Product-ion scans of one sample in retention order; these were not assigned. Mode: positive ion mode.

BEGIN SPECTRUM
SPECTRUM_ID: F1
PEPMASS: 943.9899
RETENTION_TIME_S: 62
 m/z (Th)      Int.
===================
 944.0012       100
 543.4357        20
 340.0335        18
 837.9711        17
 922.0411        16
 571.3767        16
 519.9357        16
 241.0761        15
 670.3367        15
 792.8842        15
 590.9202        14
 732.4356        13
 804.9377        13
 804.6195        11
 829.0530        11
 554.0414        11
 662.9053        11
 424.9409        10
END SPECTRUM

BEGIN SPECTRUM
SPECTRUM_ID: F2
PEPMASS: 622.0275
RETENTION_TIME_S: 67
 m/z (Th)      Int.
===================
 622.0275       100
 249.1515        15
 228.1759        10
 433.1595         9
 500.1356         9
 373.9813         8
 558.0176         8
 501.1942         8
 196.1049         8
 453.8081         8
 323.8983         8
 492.0095         7
 289.9550         7
 477.9953         7
 539.9852         7
 503.0891         6
 331.9585         6
 414.0047         6
END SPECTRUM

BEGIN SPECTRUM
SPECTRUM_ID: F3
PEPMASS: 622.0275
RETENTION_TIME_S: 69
 m/z (Th)      Int.
===================
 622.0318       100
 540.0063        16
 394.9100        12
 474.9111        12
 312.8874        12
 541.8640        12
 558.0233        11
 283.1176        10
 283.0197        10
 381.8985         9
 289.9474         9
 334.9953         8
 352.9424         8
 337.0317         8
 367.0710         7
 433.0946         7
 487.1715         7
 545.0517         7
END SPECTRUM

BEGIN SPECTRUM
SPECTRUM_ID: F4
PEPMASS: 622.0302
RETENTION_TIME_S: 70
 m/z (Th)      Int.
===================
 622.0309       100
 539.9987        14
 249.1614         9
 259.0683         8
 485.9274         8
 475.9894         7
 388.1215         7
 410.8813         6
 277.0250         6
 288.9313         6
 558.1192         6
 365.0970         6
 395.0041         6
 469.8149         6
 419.0411         5
 494.9464         5
 321.0871         5
 558.0127         5
END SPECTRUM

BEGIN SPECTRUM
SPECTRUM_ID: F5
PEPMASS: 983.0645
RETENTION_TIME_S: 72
 m/z (Th)      Int.
===================
 922.0247       100
 285.1074        25
 649.8738        17
 612.9437        16
 651.1447        16
 490.7742        15
 661.8518        14
 638.0930        13
 832.7515        13
 249.1534        12
 612.9914        12
 923.0260        12
 584.9022        11
 684.2846        11
 727.0039        11
 432.9729        10
 810.8855        10
 748.9402        10
END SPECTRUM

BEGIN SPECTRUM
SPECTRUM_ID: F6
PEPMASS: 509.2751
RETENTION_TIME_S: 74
 m/z (Th)      Int.
===================
 249.1588       100
 349.0598        22
 250.1615        22
 295.1770        15
 333.9501        15
 371.1487        14
 366.0782        12
 283.1094        11
 340.0135        11
 275.1206        10
 421.0410        10
 424.0217        10
 469.1670        10
 481.0545        10
 255.9021         9
 363.1301         9
 452.1074         8
 403.2344         8
END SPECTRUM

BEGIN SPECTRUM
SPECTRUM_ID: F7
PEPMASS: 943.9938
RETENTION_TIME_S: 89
 m/z (Th)      Int.
===================
 943.9913       100
 664.0979        16
 624.7101        14
 648.2411        14
 319.1925        13
 449.0734        13
 582.0699        11
 390.4707        11
 548.4918        11
 283.0990        11
 621.7968        11
 433.1763        10
 689.0433        10
 454.1593        10
 666.9607        10
 616.0126        10
 829.7571        10
 677.0098        10
END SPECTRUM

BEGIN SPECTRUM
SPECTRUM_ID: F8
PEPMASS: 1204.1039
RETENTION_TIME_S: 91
 m/z (Th)      Int.
===================
 943.9940       100
 283.1004        55
 945.0064        38
 821.9810        22
1097.7191        20
 548.0991        16
 877.4528        14
 913.9307        14
 641.5225        14
 910.0688        14
1093.0964        14
 731.9324        13
1123.6941        13
 536.7993        12
 632.9837        11
 947.7043        11
 845.0198        10
 731.3597        10
END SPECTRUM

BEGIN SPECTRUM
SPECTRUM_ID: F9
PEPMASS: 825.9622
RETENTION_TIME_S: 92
 m/z (Th)      Int.
===================
 825.9655       100
 516.0107        21
 201.0390        19
 473.4877        18
 609.5605        15
 591.0238        15
 646.2272        15
 285.1064        14
 452.0051        13
 424.6508        13
 613.0483        13
 472.1870        12
 531.1216        12
 476.9926        11
 507.0838        10
 368.7253        10
 447.9431        10
 594.1073         9
END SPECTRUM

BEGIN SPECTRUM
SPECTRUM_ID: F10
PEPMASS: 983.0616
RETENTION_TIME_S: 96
 m/z (Th)      Int.
===================
 922.0109       100
 542.5176        11
 283.1011        10
 923.0144        10
 663.9866        10
 627.4081         9
 730.0894         9
 727.2921         9
 488.9977         9
 872.0182         9
 884.6475         8
 259.9432         7
 831.1505         7
 917.8420         7
 594.7444         7
 389.9715         7
 526.8575         7
 652.9122         6
END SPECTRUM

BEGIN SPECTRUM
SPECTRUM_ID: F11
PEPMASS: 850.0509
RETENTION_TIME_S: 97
 m/z (Th)      Int.
===================
 808.0004       100
 809.0032        23
 442.0085        10
 728.1635         9
 335.0445         9
 335.1021         8
 595.9940         8
 377.0276         7
 468.0575         7
 457.9081         7
 821.8613         6
 250.9768         6
 573.0166         6
 543.9559         6
 653.8459         6
 740.8865         6
 388.0034         6
 606.1745         6
END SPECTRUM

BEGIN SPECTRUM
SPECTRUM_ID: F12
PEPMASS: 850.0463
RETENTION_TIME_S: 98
 m/z (Th)      Int.
===================
 808.0044       100
 809.0222        30
 422.0157        12
 778.5322        10
 383.1754         9
 353.0569         8
 610.4409         8
 557.4982         7
 799.7128         7
 808.0842         7
 411.0366         6
 590.0775         6
 545.1127         6
 810.0134         6
 351.0672         6
 220.1100         6
 534.0776         6
 404.9636         6
END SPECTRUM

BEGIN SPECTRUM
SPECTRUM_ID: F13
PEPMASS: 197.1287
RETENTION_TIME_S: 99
 m/z (Th)      Int.
===================
 197.1312       100
 180.0965        10
 181.0967         9
END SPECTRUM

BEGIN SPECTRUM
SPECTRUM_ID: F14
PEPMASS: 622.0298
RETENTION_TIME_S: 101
 m/z (Th)      Int.
===================
 622.0271       100
 539.9951        18
 475.9875        17
 477.9881        13
 540.0690        11
 375.0165         8
 390.8827         8
 393.9755         8
 268.1436         7
 426.0897         7
 435.9634         7
 290.9354         7
 271.0526         7
 289.0886         6
 314.2109         6
 493.1477         6
 297.0289         6
 382.1553         5
END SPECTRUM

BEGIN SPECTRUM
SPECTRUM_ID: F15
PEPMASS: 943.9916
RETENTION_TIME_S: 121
 m/z (Th)      Int.
===================
 943.9857       100
 625.4616        13
 553.7159        12
 627.4039        11
 672.1692        10
 493.7948         9
 893.1454         9
 445.0747         9
 586.8622         9
 562.8903         8
 587.4847         8
 561.1398         7
 599.7751         7
 630.8554         7
 817.9591         7
 680.0371         7
 723.6843         7
 489.8824         6
END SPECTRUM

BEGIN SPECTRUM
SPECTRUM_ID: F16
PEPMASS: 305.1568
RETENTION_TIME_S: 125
 m/z (Th)      Int.
===================
 267.1202       100
 286.0830        65
 289.0792        63
 220.0790        62
 270.0785        51
 244.1045        49
 301.9831        49
END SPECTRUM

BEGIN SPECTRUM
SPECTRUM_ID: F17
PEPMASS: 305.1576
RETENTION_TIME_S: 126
 m/z (Th)      Int.
===================
 305.1569       100
 271.0725        19
 247.0132        14
 215.0629        13
 198.1132        10
 221.1097        10
 177.0796         9
 275.1710         8
 284.9460         7
 193.0614         7
 253.0283         4
END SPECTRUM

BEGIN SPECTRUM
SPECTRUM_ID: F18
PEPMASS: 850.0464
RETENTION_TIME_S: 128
 m/z (Th)      Int.
===================
 808.0005       100
 809.0161        18
 488.1030        11
 614.0842        10
 605.2942         9
 809.0869         9
 846.1650         9
 496.8692         8
 729.9241         8
 405.1587         8
 678.9105         8
 584.0245         8
 516.1340         7
 311.8489         7
 477.1763         7
 621.0509         7
 748.8611         7
 596.1050         6
END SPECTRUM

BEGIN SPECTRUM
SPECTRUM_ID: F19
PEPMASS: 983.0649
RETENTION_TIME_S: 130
 m/z (Th)      Int.
===================
 922.0049       100
 923.0090        37
 739.1245        18
 551.9903        14
 251.0865        13
 498.8631        12
 299.0526        12
 667.5750        12
 717.0242        11
 641.9350        11
 922.3640        11
 980.0270        10
 777.6655         9
 939.2285         9
 775.4496         9
 574.9937         9
 831.1216         9
 218.0219         8
END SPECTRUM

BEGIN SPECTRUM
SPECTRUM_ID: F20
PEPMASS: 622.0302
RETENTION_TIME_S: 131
 m/z (Th)      Int.
===================
 622.0263       100
 477.9843        15
 421.1874        14
 539.9991        14
 310.0029        13
 475.9960        12
 374.0647        11
 506.8663        11
 374.1216        10
 479.0180        10
 514.8039         9
 541.0112         9
 307.0530         9
 540.8474         8
 334.9276         8
 331.9513         8
 492.9431         8
 251.0826         8
END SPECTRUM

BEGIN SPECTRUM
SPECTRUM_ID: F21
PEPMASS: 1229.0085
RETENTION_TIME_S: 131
 m/z (Th)      Int.
===================
1229.0093       100
1058.9819        24
 267.0562        20
 790.5004        19
 252.0877        16
 848.5864        16
 226.0674        15
 963.5411        15
 951.2466        14
 849.6127        12
 783.0916        10
 867.9503        10
 469.9013         9
 852.4504         9
 892.8360         9
 757.9343         8
 896.2646         8
1097.9579         8
END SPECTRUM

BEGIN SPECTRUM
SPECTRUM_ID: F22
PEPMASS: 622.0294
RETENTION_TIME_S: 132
 m/z (Th)      Int.
===================
 622.0299       100
 540.0041        34
 558.0202        14
 477.9889        12
 374.9647         8
 415.9801         7
 400.9727         7
 266.8206         6
 380.9997         6
 496.9346         6
 290.0090         6
 416.0259         5
 437.9313         5
 480.2198         5
 229.9722         5
 340.2267         5
 264.9854         5
 409.5001         4
END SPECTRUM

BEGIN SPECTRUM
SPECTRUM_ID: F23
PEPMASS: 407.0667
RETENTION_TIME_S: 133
 m/z (Th)      Int.
===================
 215.0298       100
 265.0308        20
 252.0766        14
 276.9363        13
 223.0519        13
 216.9532        11
 207.0576        10
 269.0750         9
 264.9785         8
 296.0818         8
 305.0597         8
 307.1512         8
 216.0332         8
 277.1730         8
 364.0778         8
 338.2305         5
END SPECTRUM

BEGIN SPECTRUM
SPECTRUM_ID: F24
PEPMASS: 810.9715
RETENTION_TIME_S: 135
 m/z (Th)      Int.
===================
 608.2319       100
 421.1476        40
 422.1434        28
 188.0848        27
 204.0869        21
 406.1560        21
 251.0840        18
 609.2301        17
 405.1740        17
 626.2264        16
 525.9694        14
 215.0356        14
 424.2209        13
 560.0622        12
 751.7397        12
 443.1421        11
 662.4489        11
 751.2201        11
END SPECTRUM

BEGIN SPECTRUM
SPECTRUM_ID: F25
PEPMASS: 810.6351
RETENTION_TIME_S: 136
 m/z (Th)      Int.
===================
 188.0943       100
 608.2274        85
 421.1485        76
 609.2272        65
 423.1572        56
 405.1555        32
 218.0636        31
 391.1682        20
 204.0897        18
 442.8878        17
 549.0637        16
 170.0833        15
 646.5948        15
 189.0952        14
 694.9056        14
 406.1494        13
 575.3385        13
 617.0174        13
END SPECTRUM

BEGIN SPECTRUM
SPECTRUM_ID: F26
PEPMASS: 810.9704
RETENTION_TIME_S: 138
 m/z (Th)      Int.
===================
 608.2284       100
 188.0919        71
 421.1461        67
 218.0666        40
 609.2362        36
 204.0863        29
 422.1528        27
 405.1533        25
 406.1567        25
 423.1623        20
 236.0777        17
 170.0832        16
 610.2388        12
 387.1384        11
 189.0954        10
 403.1335         8
 626.2306         7
 611.2343         7
END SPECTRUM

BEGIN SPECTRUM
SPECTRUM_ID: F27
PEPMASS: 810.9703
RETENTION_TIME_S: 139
 m/z (Th)      Int.
===================
 608.2294       100
 188.0924        66
 421.1470        51
 218.0666        34
 405.1507        33
 423.1568        28
 609.2350        21
 170.0822        16
 422.1482        16
 204.0849        16
 236.0769        13
 610.2393        10
 387.1423        10
 406.1510         9
 200.0563         8
 189.0975         7
 795.3129         7
 392.1826         6
END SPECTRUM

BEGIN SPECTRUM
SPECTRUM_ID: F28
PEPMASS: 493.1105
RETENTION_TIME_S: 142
 m/z (Th)      Int.
===================
 301.0740       100
 215.0314        34
 302.0768        28
 311.1980        18
 267.0089        15
 384.1974        13
 428.0236        13
 355.1186        13
 264.1830        12
 391.1268        12
 307.0039        11
 241.0776        11
 242.9911        11
 207.1049        11
 348.1598        11
 230.9948        10
 236.0784        10
 367.9054         9
END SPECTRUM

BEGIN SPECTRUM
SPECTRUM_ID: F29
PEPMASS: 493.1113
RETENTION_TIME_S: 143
 m/z (Th)      Int.
===================
 301.0739       100
 215.0300        22
 302.0723        13
 311.0410         8
 251.0814         7
 389.1467         7
 242.1263         7
 201.0412         6
 394.1086         6
 315.0403         6
 361.3840         6
 447.1582         6
 468.0426         6
 355.1994         6
 311.1963         6
 323.0580         6
 219.0100         5
 198.1122         5
END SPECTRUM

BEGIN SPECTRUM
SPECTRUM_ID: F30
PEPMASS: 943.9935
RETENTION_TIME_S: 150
 m/z (Th)      Int.
===================
 944.0059       100
 274.0653        21
 395.4839        18
 700.9385        17
 485.1326        15
 609.0600        14
 693.9789        14
 325.0457        14
 676.5535        13
 639.7141        13
 733.6779        13
 735.3808        13
 742.9349        13
 762.2015        13
 354.1068        12
 722.1499        12
 868.1136        12
 767.2285        11
END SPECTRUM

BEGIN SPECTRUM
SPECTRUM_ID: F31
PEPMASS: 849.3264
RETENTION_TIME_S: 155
 m/z (Th)      Int.
===================
 808.0000       100
 608.2236        19
 188.0989        17
 536.2056        15
 218.0666        14
 421.1428        13
 586.0732        12
 809.0087        12
 170.0824        12
 405.1562        10
 725.0202         9
 766.8864         9
 609.2180         9
 333.1300         8
 720.0880         8
 508.1019         7
 569.2166         7
 646.5628         7
END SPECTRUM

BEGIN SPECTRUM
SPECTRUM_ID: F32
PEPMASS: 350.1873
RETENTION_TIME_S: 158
 m/z (Th)      Int.
===================
 350.1862       100
 197.0711        70
 202.8684        62
 237.0390        58
 285.1274        55
 347.2222        54
 244.0992        39
 262.1215        38
 204.8417        34
 282.1572        32
 261.0985        30
 308.9417        28
 279.0837        27
 222.1096        24
END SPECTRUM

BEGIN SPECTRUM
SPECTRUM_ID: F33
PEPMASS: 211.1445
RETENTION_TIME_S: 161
 m/z (Th)      Int.
===================
 183.1501       100
 211.1460        55
 171.0891         8
 194.1178         8
END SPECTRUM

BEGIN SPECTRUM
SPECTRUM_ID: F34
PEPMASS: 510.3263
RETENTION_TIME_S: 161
 m/z (Th)      Int.
===================
 213.1222       100
 266.1150        36
 229.1591        23
 214.1268        22
 320.2103        22
 277.0711        21
 312.1043        20
 402.4615        19
 211.1497        19
 301.0645        18
 363.0648        17
 398.1829        17
 287.0883        17
 234.0587        17
 391.1826        16
 307.1221        15
 228.1200        15
 261.0020        15
END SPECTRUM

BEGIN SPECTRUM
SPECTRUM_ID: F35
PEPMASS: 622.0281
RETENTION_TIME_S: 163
 m/z (Th)      Int.
===================
 622.0303       100
 540.0083        20
 273.1399        19
 393.9642        18
 600.8126        16
 340.1478        16
 460.1702        15
 247.0840        15
 360.0082        14
 379.0938        14
 286.8798        13
 411.9785        13
 270.9782        13
 413.2499        13
 345.1833        13
 368.9881        12
 310.1715        12
 410.1182        12
END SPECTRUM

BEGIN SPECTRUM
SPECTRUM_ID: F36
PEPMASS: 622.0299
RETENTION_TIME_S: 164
 m/z (Th)      Int.
===================
 622.0251       100
 540.0082        11
 587.4100        10
 266.0638         9
 502.8664         7
 373.2318         7
 354.0126         7
 351.9548         7
 345.1251         7
 313.1400         7
 334.1037         7
 457.2177         7
 525.2763         6
 235.0483         6
 414.2722         6
 585.4143         6
 427.1947         6
 248.1481         6
END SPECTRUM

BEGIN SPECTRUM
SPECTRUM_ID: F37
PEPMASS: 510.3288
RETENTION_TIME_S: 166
 m/z (Th)      Int.
===================
 213.1221       100
 507.3103        21
 357.1085        19
 482.9758        17
 214.1248        16
 276.0548        16
 199.1473        15
 254.0742        14
 268.1569        14
 277.0926        13
 181.1357        12
 321.0843        12
 406.0506        12
 421.2085        12
 394.2620        12
 244.0918        12
 292.1640        12
 343.9811        12
END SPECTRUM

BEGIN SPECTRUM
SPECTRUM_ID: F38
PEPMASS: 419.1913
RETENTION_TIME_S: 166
 m/z (Th)      Int.
===================
 211.1435       100
 306.1064        27
 183.1497        19
 419.1851        11
 313.1644         6
 375.1867         6
 305.1219         6
 251.1393         6
 399.1930         5
 291.1249         5
 305.7604         5
 327.1191         5
 289.1327         4
 292.1142         4
 196.9619         4
 212.1505         4
 209.0564         4
 301.1354         4
END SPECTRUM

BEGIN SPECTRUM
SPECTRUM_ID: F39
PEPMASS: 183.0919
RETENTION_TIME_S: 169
 m/z (Th)      Int.
===================
 183.0919       100
 181.0715         4
END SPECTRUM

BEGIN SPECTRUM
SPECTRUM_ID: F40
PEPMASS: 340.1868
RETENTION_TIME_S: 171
 m/z (Th)      Int.
===================
 211.1435       100
 181.0955        64
 303.1161        25
 209.0905        19
 211.1771        16
 194.0290        15
 227.1134        15
 242.1158        14
 189.0694        14
 321.1091        14
 237.1250        13
 267.0933        13
 284.1128        12
 290.1013        12
 218.0077        11
 319.0436        11
 323.0924        11
 182.0982        10
END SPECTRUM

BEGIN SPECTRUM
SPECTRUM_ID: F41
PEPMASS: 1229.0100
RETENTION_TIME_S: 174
 m/z (Th)      Int.
===================
1229.0078       100
 281.1423        25
 740.5962        24
 944.5129        23
 788.7129        19
 782.0451        19
 755.0792        18
 735.4167        17
 903.5680        17
 787.3067        17
 854.5986        17
 922.5229        16
 260.1487        16
 331.1383        16
 346.1530        15
 774.6198        15
 751.1436        15
 718.0316        15
END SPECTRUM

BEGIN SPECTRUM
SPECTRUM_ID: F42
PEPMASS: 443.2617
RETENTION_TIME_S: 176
 m/z (Th)      Int.
===================
 233.1266       100
 231.1727        26
 195.1127        20
 186.1234        20
 197.1406        19
 393.0983        19
 215.0803        17
 205.1047        17
 234.1308        15
 403.1958        15
 251.1422        15
 271.1014        15
 240.1745        15
 231.0799        15
 331.1221        15
 230.1414        14
 251.0802        14
 388.2749        13
END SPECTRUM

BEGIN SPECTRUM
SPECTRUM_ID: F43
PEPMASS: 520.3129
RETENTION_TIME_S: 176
 m/z (Th)      Int.
===================
 213.1211       100
 331.1214        42
 303.1187        36
 344.0602        28
 271.0902        27
 433.9367        27
 209.1276        26
 183.0888        24
 313.1175        24
 252.0589        24
 202.1199        23
 201.0555        19
 331.2112        19
 234.9753        19
 401.0940        19
 495.2492        19
 280.2010        18
 210.1252        18
END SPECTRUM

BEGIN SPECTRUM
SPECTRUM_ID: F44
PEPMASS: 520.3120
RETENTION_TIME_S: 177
 m/z (Th)      Int.
===================
 213.1242       100
 209.1270        55
 344.1582        18
 295.1455        18
 468.2098        16
 239.0693        15
 342.9414        14
 331.1393        13
 418.1101        13
 193.0631        12
 337.1054        12
 181.1332        12
 224.9946        12
 397.1664        12
 214.1017        11
 183.1573        11
 208.0929        11
 307.1157        11
END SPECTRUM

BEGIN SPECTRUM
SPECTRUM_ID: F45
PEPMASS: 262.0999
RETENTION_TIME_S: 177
 m/z (Th)      Int.
===================
 262.0975       100
 217.0750        48
 216.0706        23
 205.1061        15
 245.1130        14
 235.0846        13
 237.1029         8
 219.0901         6
 218.0802         5
END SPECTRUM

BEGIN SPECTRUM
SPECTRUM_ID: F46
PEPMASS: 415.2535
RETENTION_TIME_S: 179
 m/z (Th)      Int.
===================
 216.1221       100
 202.1043        21
 191.1232        19
 253.0942        17
 211.1453        16
 200.0585        15
 203.1068        15
 255.0649        14
 405.1906        13
 264.0564        13
 232.1438        12
 226.0136        11
 189.0156        11
 295.0747        11
 184.0050        11
 191.0618        11
 238.9968        10
 239.0846        10
END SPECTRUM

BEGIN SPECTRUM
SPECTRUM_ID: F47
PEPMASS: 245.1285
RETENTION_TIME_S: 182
 m/z (Th)      Int.
===================
 217.1324       100
 172.1148        72
 245.1250        67
 170.0943        54
 189.1434        40
 218.1397        35
 200.1058        22
 184.0832        19
 228.1171        18
 218.1089        15
 170.1156        15
 173.1149        14
 202.1199        11
 156.1152        11
 202.1017        10
END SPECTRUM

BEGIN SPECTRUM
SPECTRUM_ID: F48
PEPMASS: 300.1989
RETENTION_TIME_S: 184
 m/z (Th)      Int.
===================
 202.1079       100
 216.1196        41
 298.1992        14
 240.0954        13
 242.1445        11
 239.1349        11
 177.1241         8
 273.0966         8
 209.1167         8
 193.1494         8
 287.1598         7
 222.9191         7
 242.1721         7
 283.1122         7
 167.1035         7
 284.1804         7
 245.1068         6
 203.1066         6
END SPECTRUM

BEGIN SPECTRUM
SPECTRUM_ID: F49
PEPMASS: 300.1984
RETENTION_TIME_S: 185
 m/z (Th)      Int.
===================
 216.1242       100
 202.1084        58
 203.1097        34
 239.0854        23
 283.1030        14
 228.1202        12
 298.1977        11
 214.1097        10
 227.0858        10
 249.1191        10
 243.1173         9
 173.1330         9
 228.0583         8
 298.0539         8
 228.9705         8
 242.1424         7
 216.0316         7
 283.1933         7
END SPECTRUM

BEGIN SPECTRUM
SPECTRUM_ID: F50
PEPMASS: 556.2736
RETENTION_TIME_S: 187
 m/z (Th)      Int.
===================
 556.2737       100
 459.2179        28
 460.2304        11
 362.1641         6
 235.1086         4
 441.2166         3
 316.1641         3
 461.2293         3
 528.2709         3
 348.1876         3
 249.0734         2
 230.0951         2
 261.1168         2
 227.1078         2
 294.1647         2
 366.1268         2
 250.9802         2
 523.1156         2
END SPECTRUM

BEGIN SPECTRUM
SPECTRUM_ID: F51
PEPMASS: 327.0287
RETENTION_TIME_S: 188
 m/z (Th)      Int.
===================
 233.0395       100
 325.1223        19
 234.0425        14
 307.1128        13
 235.0317        10
 301.0831        10
 289.0959         9
 319.1018         6
 217.1300         6
 247.0413         5
 283.2340         5
 208.0433         5
 169.0954         5
 267.1078         4
 290.0979         4
 277.1129         4
 245.1250         4
 297.1276         4
END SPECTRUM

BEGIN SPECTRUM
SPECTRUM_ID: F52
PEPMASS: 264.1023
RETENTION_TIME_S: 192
 m/z (Th)      Int.
===================
 245.1240       100
 235.0896        70
 202.1252        68
 262.2749        57
 199.1389        51
 187.0812        50
 202.0544        50
 240.0226        49
 204.0775        48
 260.0414        45
 246.1322        43
 191.0610        42
 172.1134        34
 209.1306        33
 249.1080        33
 244.2213        24
 203.1275        21
 201.1322        18
END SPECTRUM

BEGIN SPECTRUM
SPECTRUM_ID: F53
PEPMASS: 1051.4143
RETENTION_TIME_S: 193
 m/z (Th)      Int.
===================
 337.0652       100
 563.1748        40
 527.1990        38
 564.1752        25
 877.8344        23
 683.6658        22
 319.0637        20
 586.5724        19
 649.5599        17
 768.0919        17
 471.9656        17
 607.6017        17
 635.9589        17
 748.2218        17
 671.6791        17
 580.1503        16
 420.1549        16
 692.6019        15
END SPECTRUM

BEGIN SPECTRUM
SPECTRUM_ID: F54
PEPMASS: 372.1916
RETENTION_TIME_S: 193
 m/z (Th)      Int.
===================
 201.1408       100
 319.0946        98
 245.1285        51
 229.1352        23
 192.1198        22
 275.1412        22
 276.1511        22
 154.1721        18
 241.0007        18
 267.0893        18
 228.0743        17
 226.0900        16
 237.0718        15
 294.0750        14
 240.0680        13
 343.1210        12
 246.1337        12
 227.1759        12
END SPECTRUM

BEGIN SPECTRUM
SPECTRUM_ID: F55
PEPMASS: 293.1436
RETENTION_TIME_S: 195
 m/z (Th)      Int.
===================
 293.1457       100
 183.0800        40
 240.1196        37
 240.8737        33
 252.1743        32
 271.1235        30
 231.1076        28
 224.9489        25
 290.1598        22
 204.1050        21
 237.0892        21
 249.0981        20
 279.0238        19
 276.0554        19
 291.1610        17
 277.0937        17
 246.2376        16
 223.0108        13
END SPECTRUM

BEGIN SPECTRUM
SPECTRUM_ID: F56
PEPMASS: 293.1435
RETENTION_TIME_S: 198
 m/z (Th)      Int.
===================
 293.1468       100
 271.1292        49
 216.1258        23
 202.1066        22
 249.1128        22
 217.1193        15
 277.0874        14
 185.0721        13
 228.1182        13
 197.1656        12
 207.0495        12
 195.0215        11
 183.0787        10
 230.0827        10
 251.2018        10
 237.0535        10
 201.0024         9
 205.0989         9
END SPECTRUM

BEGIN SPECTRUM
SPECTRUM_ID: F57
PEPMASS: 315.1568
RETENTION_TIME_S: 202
 m/z (Th)      Int.
===================
 315.1550       100
 293.1437        22
 277.0916        12
 251.0793        10
 250.1253         8
 233.0685         7
 184.0894         7
 240.1138         6
 200.9723         6
 233.0992         5
 218.0979         5
 210.0676         5
 237.1096         5
 245.1257         4
 278.0973         4
 249.1101         4
 189.0365         4
 245.0661         4
END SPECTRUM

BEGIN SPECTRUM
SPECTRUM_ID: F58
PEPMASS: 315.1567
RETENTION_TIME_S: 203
 m/z (Th)      Int.
===================
 315.1566       100
 293.1426        39
 251.0810        13
 271.1307        13
 196.0840        12
 233.0718        10
 295.1453         8
 227.0960         8
 302.1118         7
 174.0730         7
 175.0562         7
 286.2000         7
 259.0851         6
 255.0488         6
 252.1189         6
 268.1100         5
 284.0746         5
 185.0900         5
END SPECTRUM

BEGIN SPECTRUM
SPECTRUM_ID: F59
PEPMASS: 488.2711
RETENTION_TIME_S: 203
 m/z (Th)      Int.
===================
 240.1007       100
 256.1296        56
 258.1083        50
 357.1733        40
 276.1147        38
 375.1934        27
 339.1638        25
 468.1852        22
 181.0968        21
 316.1390        21
 322.1628        20
 371.7010        19
 214.0863        19
 351.0207        19
 272.9089        18
 344.1688        18
 232.1139        17
 294.1510        17
END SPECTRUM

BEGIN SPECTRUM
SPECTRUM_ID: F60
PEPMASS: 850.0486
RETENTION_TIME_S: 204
 m/z (Th)      Int.
===================
 807.9991       100
 491.0607        14
 809.0170        12
 614.9996         9
 736.5632         8
 348.1915         8
 580.1392         8
 663.1911         7
 732.9703         7
 525.9520         7
 685.4353         7
 457.1103         7
 758.2239         7
 821.2979         7
 303.1580         7
 334.1601         6
 572.2451         6
 574.9384         6
END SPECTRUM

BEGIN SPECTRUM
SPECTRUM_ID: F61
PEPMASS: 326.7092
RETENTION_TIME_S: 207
 m/z (Th)      Int.
===================
 236.0864       100
 201.0489        95
 263.1061        90
 241.0850        75
 181.0806        74
 225.1589        61
 206.0814        60
 281.0429        59
 193.0836        56
 197.1269        55
 283.0856        52
END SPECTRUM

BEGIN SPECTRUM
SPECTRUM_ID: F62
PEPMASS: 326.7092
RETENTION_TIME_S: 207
 m/z (Th)      Int.
===================
 325.1922       100
 242.1863        97
 269.1004        83
 189.9213        72
 242.0560        69
 310.0309        68
 283.1635        65
 244.0923        64
 274.0359        58
 296.2031        57
 199.9668        53
 206.0496        53
 267.1152        53
 274.8312        53
 310.1675        52
 235.0102        50
 219.0671        49
 280.0798        46
END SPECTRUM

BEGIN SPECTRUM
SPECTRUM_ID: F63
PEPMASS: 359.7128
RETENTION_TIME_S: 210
 m/z (Th)      Int.
===================
 216.1251       100
 293.1444        64
 337.1692        48
 230.1329        41
 277.0977        39
 180.9815        39
 202.1045        37
 321.1386        36
 256.9479        35
 233.0659        33
 306.1415        32
 243.0887        30
 218.0959        29
 313.1366        29
 261.1264        28
 228.1120        28
 292.0958        28
 331.1674        27
END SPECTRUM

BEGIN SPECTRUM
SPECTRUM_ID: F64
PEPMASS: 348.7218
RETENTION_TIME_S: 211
 m/z (Th)      Int.
===================
 308.0572       100
 267.0082        93
 220.1151        84
 243.1140        76
 194.9900        73
 330.0963        73
 213.1215        69
 283.1359        68
 334.1632        65
 332.1650        63
 263.0818        57
 296.0307        57
 245.0262        51
 314.0828        44
 269.8185        38
 331.1724        37
 252.1444        26
END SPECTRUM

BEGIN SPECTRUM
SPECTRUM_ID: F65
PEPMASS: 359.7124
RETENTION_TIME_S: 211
 m/z (Th)      Int.
===================
 216.1256       100
 337.6713        40
 202.1067        35
 337.1684        28
 203.1113        22
 217.1267        21
 196.0954        19
 321.1356        17
 175.1209        16
 217.1027        15
 324.2211        14
 205.0862        14
 249.1249        14
 225.1171        13
 293.1456        13
 262.1322        13
 251.0917        13
 296.9950        12
END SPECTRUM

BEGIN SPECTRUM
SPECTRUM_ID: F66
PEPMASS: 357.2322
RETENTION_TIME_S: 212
 m/z (Th)      Int.
===================
 216.1250       100
 337.1707        55
 202.1080        49
 217.1268        31
 240.1109        28
 347.1304        18
 277.0992        17
 225.9893        16
 324.2157        14
 164.9868        14
 251.0904        13
 262.1218        13
 205.0876        12
 321.1236        12
 355.2206        12
 218.1009        11
 232.9457        11
 281.9773        11
END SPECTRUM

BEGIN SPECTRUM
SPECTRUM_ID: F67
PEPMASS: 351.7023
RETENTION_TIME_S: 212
 m/z (Th)      Int.
===================
 254.2182       100
 197.1162        80
 249.0156        73
 263.1194        72
 279.1927        62
 303.1428        62
 315.0796        62
 211.1817        61
 248.1089        61
 261.1015        58
 217.0976        57
 298.8944        57
 281.9250        56
 178.0808        54
 191.0760        53
 299.0370        51
 235.1047        49
 241.0190        49
END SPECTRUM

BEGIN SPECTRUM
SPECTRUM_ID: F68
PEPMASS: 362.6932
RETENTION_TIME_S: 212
 m/z (Th)      Int.
===================
 360.1834       100
 215.1322        69
 360.6912        68
 362.6919        66
 361.1809        57
 227.0991        56
 272.1098        46
 226.0943        43
 225.1263        39
 273.1331        36
 219.9913        35
 265.9859        35
 286.0106        34
 310.0071        34
 326.9743        32
 207.0560        31
 360.3086        29
 258.9644        28
END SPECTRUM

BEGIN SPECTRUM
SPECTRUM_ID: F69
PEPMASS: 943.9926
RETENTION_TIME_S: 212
 m/z (Th)      Int.
===================
 943.9905       100
 693.3931        15
 655.0341        15
 396.0853        14
 708.2105        13
 323.0546        12
 572.5863        12
 832.0601        12
 871.4739        12
 722.4335        11
 512.7039        11
 596.5882        11
 507.2985        11
 623.3077        10
 667.5389        10
 758.9933        10
 865.2154        10
 749.4322        10
END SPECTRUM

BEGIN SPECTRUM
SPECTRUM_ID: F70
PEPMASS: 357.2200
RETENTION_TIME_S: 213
 m/z (Th)      Int.
===================
 216.1213       100
 202.1103        56
 324.2169        42
 250.1497        19
 240.1086        19
 205.0048        19
 217.1238        17
 196.0847        17
 218.1077        14
 339.2319        13
 284.1443        13
 321.1136        12
 337.1608        12
 263.1290        10
 339.1999        10
 236.0996        10
 245.1536        10
 278.1183         9
END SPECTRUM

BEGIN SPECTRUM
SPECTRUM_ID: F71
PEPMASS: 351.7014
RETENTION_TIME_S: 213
 m/z (Th)      Int.
===================
 253.0192       100
 254.0980        97
 219.1438        93
 275.1565        88
 296.1022        77
 308.2150        74
 174.0789        69
 243.0578        67
 220.9561        65
 266.1594        62
 324.0447        60
 244.0832        53
 287.0197        51
 293.1363        51
 202.0347        37
END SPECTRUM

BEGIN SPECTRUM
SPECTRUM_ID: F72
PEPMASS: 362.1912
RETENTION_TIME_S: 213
 m/z (Th)      Int.
===================
 359.6851       100
 359.1791        94
 360.1846        93
 362.1890        84
 339.1749        73
 266.1212        64
 324.0785        58
 347.1651        55
 253.1015        54
 236.1288        50
 199.0811        49
 227.1680        45
 314.1019        45
 250.9457        43
 317.1076        43
 359.2430        43
 227.1101        42
 249.1557        42
END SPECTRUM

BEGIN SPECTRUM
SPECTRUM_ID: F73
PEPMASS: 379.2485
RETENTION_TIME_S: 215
 m/z (Th)      Int.
===================
 359.1797       100
 327.2158        90
 251.0777        79
 227.0196        77
 233.0849        77
 328.6662        75
 249.1200        74
 357.2275        74
 247.0928        67
 236.1231        64
 240.1181        64
 266.1377        63
 206.1354        62
 277.0973        59
 321.1793        59
 207.0552        58
 175.0033        56
 328.1568        56
END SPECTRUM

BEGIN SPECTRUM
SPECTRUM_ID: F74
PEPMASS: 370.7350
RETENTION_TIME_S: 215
 m/z (Th)      Int.
===================
 213.1178       100
 259.9157        88
 312.3214        73
 187.1627        72
 283.9984        69
 246.0735        68
 349.1643        67
 301.1636        64
 331.1781        62
 368.2076        61
 211.1410        58
 303.0723        57
 278.9418        54
 297.2139        54
 273.1258        54
 298.1095        50
 327.2012        46
 205.1970        46
END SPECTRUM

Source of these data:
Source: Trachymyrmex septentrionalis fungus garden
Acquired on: maXis
Extract: dichloromethane/methanol
Material: fungus garden
Method: C18 reversed phase, ESI, maXis Q-TOF
Dataset: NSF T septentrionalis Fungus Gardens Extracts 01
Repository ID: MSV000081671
